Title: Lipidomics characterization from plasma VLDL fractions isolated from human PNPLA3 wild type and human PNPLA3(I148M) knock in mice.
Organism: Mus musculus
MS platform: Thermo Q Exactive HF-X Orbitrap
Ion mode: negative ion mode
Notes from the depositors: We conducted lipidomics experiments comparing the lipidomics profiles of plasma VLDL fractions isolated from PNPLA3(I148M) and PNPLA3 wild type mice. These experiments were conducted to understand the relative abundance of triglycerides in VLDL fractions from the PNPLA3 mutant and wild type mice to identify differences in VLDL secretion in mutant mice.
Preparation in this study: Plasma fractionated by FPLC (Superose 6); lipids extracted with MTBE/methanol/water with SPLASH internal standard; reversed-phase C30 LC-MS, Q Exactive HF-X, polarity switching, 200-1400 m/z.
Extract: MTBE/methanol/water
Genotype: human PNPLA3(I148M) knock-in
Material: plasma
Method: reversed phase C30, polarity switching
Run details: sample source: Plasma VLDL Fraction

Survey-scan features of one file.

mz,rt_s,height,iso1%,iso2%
266.910,1506,1.2e5,-,-
482.467,1506,1.0e5,-,-
219.098,1506,9.0e4,-,-
400.109,1506,8.2e4,-,-
224.972,1507,1.5e5,-,-
586.838,1507,1.2e5,-,-
243.060,1507,1.1e5,-,-
567.538,1507,1.0e5,-,-
1011.872,1507,1.0e5,-,-
490.859,1507,9.4e4,-,-
484.446,1507,9.2e4,-,-
539.505,1508,1.2e5,-,-
511.474,1508,1.2e5,-,-
514.922,1508,1.2e5,-,-
780.753,1508,1.1e5,-,-
544.967,1508,1.0e5,-,-
598.549,1508,9.9e4,-,-
557.503,1508,9.1e4,-,-
607.605,1508,8.9e4,-,-
460.892,1508,8.3e4,-,-
399.960,1508,7.9e4,-,-
565.557,1509,1.2e5,-,-
472.937,1509,1.1e5,-,-
808.785,1509,1.1e5,-,-
510.498,1509,1.1e5,-,-
496.483,1509,1.1e5,-,-
262.989,1509,1.0e5,-,-
390.871,1509,9.4e4,-,-
458.393,1509,7.3e4,-,-
798.607,1510,1.3e5,-,-
852.966,1510,1.1e5,-,-
756.946,1510,1.0e5,-,-
361.149,1510,9.6e4,-,-
497.440,1510,8.9e4,-,-
522.912,1510,8.5e4,-,-
218.078,1511,1.7e5,-,-
762.603,1511,1.4e5,-,-
440.420,1511,1.1e5,-,-
257.126,1511,9.2e4,-,-
230.042,1511,9.1e4,-,-
492.857,1511,8.9e4,-,-
622.862,1511,8.8e4,-,-
250.964,1512,1.1e5,-,-
736.587,1512,1.1e5,-,-
273.121,1512,1.0e5,-,-
229.937,1512,9.1e4,-,-
384.084,1512,8.0e4,-,-
579.573,1513,1.3e5,-,-
919.906,1513,9.5e4,-,-
394.976,1513,5.8e4,-,-
529.473,1514,1.3e5,-,-
292.090,1514,1.2e5,-,-
514.922,1514,1.1e5,-,-
494.971,1514,9.0e4,-,-
482.467,1514,8.9e4,-,-
399.150,1514,8.5e4,-,-
466.945,1514,8.1e4,-,-
208.049,1514,6.1e4,-,-
224.976,1515,1.8e5,-,-
345.983,1515,8.4e4,-,-
231.049,1515,8.3e4,-,-
429.357,1515,6.6e4,-,-
383.354,1515,9.8e4,-,-
808.785,1515,9.1e4,-,-
344.091,1516,1.1e5,-,-
578.870,1516,1.0e5,-,-
570.891,1516,7.9e4,-,-
248.831,1516,7.6e4,-,-
286.116,1516,7.6e4,-,-
400.109,1517,6.4e4,-,-
485.162,1518,8.1e4,-,-
248.941,1519,2.0e5,-,-
278.111,1519,1.7e5,-,-
266.910,1519,1.0e5,-,-
246.121,1519,9.2e4,-,-
300.082,1519,9.0e4,-,-
355.125,1519,8.5e4,-,-
313.114,1519,6.4e4,-,-
385.147,1520,1.3e5,-,-
345.104,1520,1.1e5,-,-
399.960,1520,1.1e5,-,-
213.099,1520,1.1e5,-,-
425.141,1520,7.9e4,-,-
269.126,1520,6.4e4,-,-
270.906,1520,4.9e4,-,-
367.907,1521,2.2e5,-,-
390.871,1521,2.0e5,-,-
397.146,1521,2.0e5,-,-
311.098,1521,1.7e5,-,-
356.120,1521,1.7e5,-,-
333.154,1521,1.5e5,-,-
363.004,1521,1.4e5,-,-
229.916,1521,1.4e5,-,-
381.151,1521,1.4e5,-,-
253.089,1521,1.4e5,-,-
315.143,1521,1.3e5,-,-
566.904,1521,1.2e5,-,-
385.940,1521,1.1e5,-,-
275.137,1521,9.7e4,-,-
314.109,1521,9.5e4,-,-
255.110,1521,9.4e4,-,-
229.131,1521,9.4e4,-,-
288.132,1521,8.8e4,-,-
334.898,1521,8.4e4,-,-
268.908,1521,6.2e4,-,-
303.132,1521,5.6e4,-,-
332.923,1522,2.2e5,-,-
411.162,1522,2.0e5,-,-
724.875,1522,2.0e5,-,-
439.889,1522,1.8e5,-,-
498.917,1522,1.8e5,-,-
347.169,1522,1.7e5,-,-
353.955,1522,1.7e5,-,-
507.877,1522,1.6e5,-,-
301.163,1522,1.4e5,-,-
386.180,1522,1.4e5,-,-
468.897,1522,1.3e5,-,-
427.206,1522,1.3e5,-,-
536.885,1522,1.2e5,-,-
413.141,1522,1.1e5,-,-
634.890,1522,1.1e5,-,-
227.115,1522,1.1e5,-,-
321.132,1522,1.0e5,-,-
435.895,1522,8.8e4,-,-
285.968,1522,8.7e4,-,-
213.049,1522,8.1e4,-,-
382.185,1522,8.1e4,-,-
297.169,1522,7.2e4,-,-
430.864,1522,6.8e4,-,-
349.140,1522,6.6e4,-,-
216.112,1522,6.6e4,-,-
371.169,1522,2.2e5,-,-
272.137,1522,2.2e5,-,-
264.935,1522,2.1e5,-,-
514.894,1522,2.1e5,-,-
357.153,1522,2.0e5,-,-
327.143,1522,1.9e5,-,-
341.159,1522,1.9e5,-,-
457.217,1522,1.8e5,-,-
339.179,1522,1.7e5,-,-
258.121,1522,1.7e5,-,-
379.151,1522,1.6e5,-,-
475.809,1522,1.6e5,-,-
259.105,1522,1.6e5,-,-
295.016,1522,1.6e5,-,-
344.119,1522,1.6e5,-,-
355.174,1522,1.5e5,-,-
400.910,1522,1.5e5,-,-
385.185,1522,1.5e5,-,-
373.185,1522,1.4e5,-,-
387.164,1522,1.4e5,-,-
318.142,1522,1.4e5,-,-
443.202,1522,1.4e5,-,-
400.196,1522,1.4e5,-,-
582.881,1522,1.3e5,-,-
441.172,1522,1.3e5,-,-
361.185,1522,1.3e5,-,-
311.148,1522,1.3e5,-,-
325.164,1522,1.2e5,-,-
356.170,1522,1.2e5,-,-
473.213,1522,1.1e5,-,-
304.127,1522,1.1e5,-,-
345.153,1522,1.1e5,-,-
441.223,1522,1.1e5,-,-
469.167,1522,1.1e5,-,-
270.121,1522,1.1e5,-,-
396.892,1522,1.0e5,-,-
370.185,1522,1.0e5,-,-
287.148,1522,1.0e5,-,-
323.147,1522,9.3e4,-,-
257.919,1522,9.0e4,-,-
425.192,1522,8.6e4,-,-
373.148,1522,8.4e4,-,-
315.179,1522,8.3e4,-,-
301.153,1522,7.7e4,-,-
357.190,1522,6.2e4,-,-
404.929,1522,5.9e4,-,-
343.995,1522,5.7e4,-,-
446.907,1523,1.8e5,-,-
439.156,1523,1.7e5,-,-
249.002,1523,1.7e5,-,-
328.904,1523,1.3e5,-,-
439.207,1523,1.3e5,-,-
398.180,1523,1.2e5,-,-
273.085,1523,1.2e5,-,-
441.136,1523,1.1e5,-,-
349.875,1523,1.1e5,-,-
236.114,1523,1.1e5,-,-
383.169,1523,1.0e5,-,-
487.228,1523,9.6e4,-,-
401.142,1523,9.4e4,-,-
455.202,1523,8.6e4,-,-
368.169,1523,7.8e4,-,-
485.212,1523,6.3e4,-,-
208.082,1523,5.3e4,-,-
224.973,1524,1.5e5,-,-
200.919,1524,1.2e5,-,-
202.918,1524,1.2e5,-,-
276.974,1524,1.1e5,-,-
261.914,1524,9.1e4,-,-
